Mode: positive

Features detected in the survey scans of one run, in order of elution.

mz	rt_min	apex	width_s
330.060	7.07	2.9e1	3
169.979	7.07	1.8e1	5
145.937	7.07	1.3e1	5
429.979	7.08	1.9e1	4
113.018	7.08	9.4e0	7
199.993	7.08	7.1e0	5
117.942	7.09	6.4e0	7
111.992	7.10	2.0e1	4
143.963	7.10	1.0e1	6
111.987	7.11	2.0e1	5
169.974	7.13	1.3e1	6
301.057	7.14	3.0e1	3
208.946	7.14	7.1e0	4
367.168	7.15	4.8e1	4
1092.426	7.15	4.8e1	3
311.212	7.15	4.0e1	3
171.109	7.15	1.2e1	3
121.104	7.15	1.1e1	3
177.128	7.16	5.9e1	2
353.202	7.16	5.2e1	3
346.248	7.16	5.1e1	4
235.165	7.16	4.6e1	4
133.105	7.16	3.9e1	3
603.387	7.16	3.8e1	3
387.133	7.16	3.2e1	4
135.120	7.16	2.7e1	3
386.147	7.16	2.0e1	2
107.092	7.16	1.9e1	4
764.239	7.16	1.5e1	4
172.001	7.20	1.6e1	4
558.136	7.20	1.3e1	2
186.958	7.20	5.1e1	8
156.974	7.20	1.0e1	4
130.015	7.21	1.8e1	4
297.218	7.22	2.1e1	4
112.968	7.24	1.9e1	6
102.101	7.24	7.4e0	2
169.981	7.25	1.8e1	3
100.510	7.26	1.7e1	3
143.962	7.26	1.3e1	4
129.956	7.26	6.1e0	4
115.970	7.26	1.8e1	10
113.020	7.26	6.1e0	5
158.005	7.27	3.8e1	15
165.982	7.30	6.1e0	3
130.016	7.31	2.0e1	10
143.044	7.31	7.1e0	5
149.961	7.33	8.3e0	3
156.965	7.33	8.1e0	5
159.970	7.34	1.0e1	4
143.974	7.34	8.1e0	4
139.990	7.36	1.9e1	3
113.023	7.36	7.1e0	3
114.976	7.37	7.1e0	4
241.883	7.38	1.1e1	6
149.951	7.38	7.1e0	4
186.955	7.39	4.5e1	11
126.964	7.41	1.0e1	4
102.096	7.42	6.5e0	3
114.965	7.43	7.1e0	3
159.969	7.45	1.3e1	6
186.959	7.48	4.9e1	7
139.992	7.48	1.5e1	5
143.961	7.48	1.2e1	3
114.976	7.48	1.0e1	5
111.990	7.48	2.3e1	6
117.939	7.48	9.3e0	3
154.990	7.49	2.1e1	4
115.970	7.49	1.7e1	6
112.958	7.49	9.1e0	3
143.044	7.50	1.1e1	10
100.515	7.51	1.7e1	15
323.068	7.52	3.7e1	5
158.007	7.52	3.3e1	5
113.026	7.52	6.1e0	2
165.130	7.53	5.1e1	4
111.521	7.53	1.3e1	3
193.115	7.53	1.0e1	2
115.970	7.54	1.3e1	8
112.020	7.55	3.8e1	6
141.963	7.55	3.4e1	2
112.965	7.57	1.3e1	8
139.976	7.57	9.1e0	4
112.522	7.57	7.1e0	5
362.280	7.58	5.0e1	4
151.115	7.58	3.1e1	2
297.230	7.58	2.2e1	3
348.259	7.59	4.7e1	3
267.064	7.59	4.1e1	4
133.109	7.59	4.0e1	3
167.147	7.59	3.9e1	2
426.150	7.59	3.0e1	4
179.135	7.59	1.9e1	3
401.209	7.59	1.5e1	5
107.091	7.59	1.1e1	4
156.988	7.59	8.1e0	4
131.088	7.59	7.5e0	4
364.138	7.59	7.1e0	4
114.975	7.61	1.3e1	3
482.289	7.61	1.1e1	3
147.122	7.62	1.5e1	4
102.017	7.62	1.4e1	6
159.964	7.62	1.3e1	7
113.030	7.62	9.1e0	4
154.992	7.64	1.8e1	5
100.512	7.64	1.6e1	10
156.961	7.64	1.1e1	4
158.008	7.64	3.0e1	4
186.957	7.65	3.8e1	5
111.990	7.65	1.6e1	7
171.999	7.65	9.1e0	10
184.986	7.65	9.1e0	4
165.984	7.65	8.1e0	6
111.525	7.67	1.2e1	14
267.107	7.69	4.4e1	3
752.252	7.69	1.8e1	3
137.098	7.69	1.1e1	4
109.102	7.69	7.1e0	3
137.132	7.69	4.6e1	3
133.105	7.69	3.6e1	3
119.088	7.69	3.4e1	4
135.123	7.69	3.2e1	4
309.097	7.69	2.1e1	3
167.145	7.69	1.0e1	3
285.122	7.69	8.1e0	4
237.142	7.70	3.6e1	5
198.157	7.70	2.7e1	3
272.078	7.70	1.3e1	3
467.241	7.70	8.1e0	3
275.079	7.70	8.1e0	4
112.524	7.73	7.1e0	5
128.955	7.75	5.5e1	7
110.025	7.75	2.2e1	4
130.012	7.75	2.2e1	16
143.044	7.75	1.3e1	4
131.967	7.75	6.1e0	2
169.979	7.77	1.7e1	9
141.964	7.78	4.6e1	20
102.020	7.78	1.7e1	16
159.966	7.78	1.4e1	4
111.523	7.78	1.1e1	5
100.021	7.78	6.9e0	4
113.020	7.78	6.1e0	9
156.966	7.80	1.3e1	7
143.960	7.80	1.0e1	7
145.925	7.80	8.1e0	3
139.993	7.81	1.4e1	9
184.977	7.83	8.1e0	4
186.961	7.86	4.6e1	5
110.023	7.86	2.3e1	28
114.974	7.86	1.5e1	13
112.957	7.86	1.4e1	3
303.867	7.86	7.1e0	4
128.957	7.86	5.7e1	11
171.992	7.86	1.3e1	7
100.512	7.87	1.5e1	6
158.008	7.89	4.9e1	14
159.971	7.90	1.7e1	6
111.527	7.90	1.0e1	5
505.250	7.92	2.4e1	5
111.992	7.92	1.6e1	5
258.882	7.92	1.5e1	3
257.219	7.93	3.7e1	4
680.221	7.93	2.9e1	3
684.219	7.93	1.9e1	2
184.982	7.93	1.1e1	4
100.516	7.94	1.6e1	10
147.975	7.94	7.5e0	4
608.281	7.95	2.8e1	3
169.978	7.95	1.7e1	7
302.247	7.95	1.6e1	3
283.238	7.97	4.0e1	3
547.245	7.97	2.3e1	4
102.015	7.97	1.3e1	5
236.943	7.97	9.1e0	4
154.994	7.97	1.9e1	5
141.000	7.99	6.3e0	3
171.996	8.02	1.8e1	6
112.958	8.02	1.1e1	5
115.971	8.03	1.6e1	11
143.044	8.03	1.0e1	7
236.941	8.04	8.6e0	4
158.005	8.05	3.7e1	21
145.934	8.05	1.4e1	6
102.037	8.05	6.9e0	3
141.961	8.07	4.5e1	9
549.280	8.07	3.4e1	5
110.023	8.07	2.6e1	22
301.244	8.07	1.9e1	5
117.959	8.07	1.1e1	6
111.524	8.08	1.2e1	13
186.956	8.10	4.3e1	4
100.512	8.10	1.5e1	3
140.959	8.10	9.1e0	4
165.983	8.11	7.3e0	4
199.987	8.11	7.1e0	4
126.967	8.12	6.8e0	6
128.954	8.13	4.8e1	5
111.989	8.13	2.7e1	7
112.956	8.13	7.7e0	6
111.527	8.15	1.1e1	3
169.976	8.16	1.9e1	5
117.937	8.16	7.1e0	6
130.020	8.17	1.2e1	4
141.964	8.18	4.3e1	13
112.022	8.18	3.9e1	27
223.975	8.18	7.0e0	4
113.017	8.19	1.0e1	3
143.043	8.19	1.0e1	5
154.993	8.21	2.1e1	4
112.964	8.23	1.8e1	5
114.985	8.23	8.4e0	4
147.967	8.23	6.5e0	6
111.993	8.24	1.7e1	4
124.960	8.24	7.1e0	3
171.996	8.24	2.2e1	8
130.015	8.24	2.0e1	10
143.046	8.24	1.4e1	4
117.960	8.25	8.8e0	5
128.957	8.26	5.0e1	20
184.987	8.26	1.6e1	5
154.988	8.26	1.4e1	4
182.976	8.26	1.2e1	5
144.985	8.27	7.1e0	2
250.176	8.28	1.9e1	3
184.982	8.28	1.2e1	5
114.972	8.28	9.3e0	11
143.965	8.29	1.7e1	4
193.157	8.29	1.3e1	4
186.957	8.30	4.6e1	9
158.005	8.30	3.9e1	8
115.970	8.30	1.7e1	18
228.193	8.30	5.9e1	7
100.514	8.31	1.7e1	12
116.981	8.31	6.3e0	5
111.525	8.33	1.2e1	11
211.165	8.33	1.0e1	5
102.018	8.35	1.5e1	6
111.991	8.37	1.9e1	5
141.001	8.37	9.1e0	10
102.094	8.37	6.1e0	3
158.151	8.38	1.1e1	5
128.953	8.39	4.9e1	5
110.026	8.39	3.1e1	4
130.012	8.41	1.9e1	11
143.039	8.42	1.0e1	5
258.885	8.43	1.7e1	2
143.967	8.44	1.4e1	5
141.961	8.45	4.4e1	10
117.964	8.45	9.1e0	4
113.021	8.46	6.1e0	6
149.956	8.46	7.0e0	4
126.964	8.48	9.1e0	4
158.004	8.49	2.6e1	5
100.512	8.49	1.6e1	5
110.022	8.50	2.6e1	9
154.989	8.51	1.6e1	3
112.962	8.53	1.1e1	4
128.954	8.54	5.0e1	10
138.977	8.57	7.1e0	4
113.017	8.57	6.1e0	4
111.990	8.57	2.5e1	8
139.990	8.57	1.8e1	4
169.979	8.61	1.7e1	4
158.006	8.63	3.6e1	4
241.881	8.66	1.6e1	5
265.099	8.67	3.4e1	4
139.989	8.67	2.1e1	17
100.514	8.67	1.9e1	10
113.066	8.67	1.1e1	3
128.956	8.68	4.5e1	10
114.975	8.68	1.0e1	6
115.971	8.73	2.2e1	5
145.930	8.73	1.2e1	4
113.019	8.73	1.0e1	12
102.018	8.73	1.8e1	12
130.012	8.73	1.7e1	7
100.516	8.73	1.3e1	5
184.972	8.73	1.0e1	4
112.523	8.73	7.1e0	5
112.020	8.74	4.4e1	38
159.970	8.75	1.3e1	4
114.979	8.75	9.1e0	5
143.964	8.76	1.6e1	8
158.004	8.79	3.8e1	14
154.990	8.79	1.9e1	4
128.956	8.80	5.2e1	33
141.964	8.81	4.6e1	7
186.960	8.81	3.8e1	8
156.977	8.82	1.5e1	3
100.513	8.84	2.1e1	4
184.984	8.84	1.4e1	7
154.996	8.85	1.6e1	7
111.987	8.87	2.9e1	11
169.983	8.87	1.3e1	5
184.987	8.87	1.2e1	3
115.968	8.89	1.3e1	4
127.967	8.89	8.8e0	3
334.225	8.90	1.9e1	4
143.045	8.90	6.9e0	4
143.965	8.92	1.9e1	8
101.078	8.93	6.1e0	4
145.935	8.94	1.5e1	5
143.042	8.95	1.2e1	4
102.021	8.96	2.0e1	7
113.022	8.96	1.1e1	4
182.977	8.97	1.5e1	3
111.991	8.97	1.4e1	4
111.525	8.99	1.8e1	29
140.952	8.99	7.1e0	5
141.963	9.01	3.9e1	6
279.223	9.01	3.2e1	4
117.967	9.02	1.2e1	6
153.980	9.02	7.1e0	3
113.968	9.03	5.7e1	6
130.014	9.04	2.4e1	8
113.017	9.04	1.2e1	5
303.884	9.04	1.0e1	3
116.981	9.04	7.1e0	3
131.973	9.05	7.1e0	4
141.960	9.06	3.5e1	3
101.080	9.06	9.6e0	5
111.521	9.06	1.1e1	4
115.970	9.07	1.8e1	13
111.986	9.09	1.8e1	7
100.016	9.09	8.5e0	3
796.288	9.11	4.3e1	5
425.118	9.11	3.6e1	5
102.019	9.11	1.4e1	6
102.092	9.11	6.8e0	6
499.105	9.11	6.3e0	3
441.071	9.12	6.1e0	5
410.143	9.12	5.8e1	4
221.044	9.12	1.0e1	3
119.055	9.12	1.0e1	5
142.965	9.12	6.1e0	7
113.971	9.13	5.4e1	5
486.068	9.13	3.9e1	2
111.527	9.13	1.5e1	6
117.935	9.13	8.3e0	7
165.982	9.16	8.1e0	4
186.955	9.17	3.5e1	4
130.012	9.17	1.6e1	4
101.075	9.18	8.1e0	5
100.018	9.19	7.6e0	4
158.003	9.20	3.8e1	11
140.997	9.20	8.1e0	5
112.968	9.22	1.6e1	4
111.990	9.23	1.9e1	16
153.983	9.23	6.7e0	3
100.515	9.23	2.5e1	23
159.972	9.23	1.0e1	6
143.036	9.23	6.1e0	4
154.993	9.24	2.2e1	11
141.963	9.26	4.2e1	20
184.982	9.26	1.3e1	6
112.523	9.26	9.1e0	7
142.984	9.26	7.1e0	4
387.165	9.27	3.4e1	7
111.522	9.27	1.3e1	9
113.020	9.27	8.1e0	6
128.955	9.28	5.3e1	11
147.971	9.30	6.1e0	3
186.955	9.31	3.7e1	7
101.076	9.32	1.4e1	3
158.005	9.34	3.0e1	3
143.964	9.34	1.8e1	15
113.969	9.36	5.8e1	77
165.989	9.36	7.9e0	6
153.985	9.37	1.2e1	4
169.982	9.38	1.4e1	6
111.987	9.39	1.9e1	13
159.966	9.39	1.3e1	7
112.522	9.39	1.0e1	2
158.002	9.39	3.3e1	3
114.977	9.39	7.1e0	8
128.958	9.40	4.6e1	7
184.990	9.41	1.7e1	5
101.076	9.43	1.0e1	3
113.017	9.44	1.1e1	13
111.525	9.45	1.6e1	11
258.881	9.45	1.1e1	3
184.985	9.46	1.9e1	10
143.044	9.46	7.1e0	8
154.989	9.48	1.7e1	4
113.021	9.48	1.1e1	3
145.940	9.49	1.2e1	6
112.021	9.50	5.3e1	39
100.013	9.50	6.1e0	6
186.957	9.51	4.0e1	12
112.965	9.51	1.2e1	2
101.514	9.51	7.1e0	6
139.989	9.52	2.2e1	2
241.873	9.52	1.7e1	5
140.996	9.52	9.3e0	5
158.005	9.53	3.2e1	11
115.971	9.54	1.6e1	10
145.930	9.54	7.1e0	3
142.966	9.56	9.1e0	4
102.020	9.56	1.3e1	4
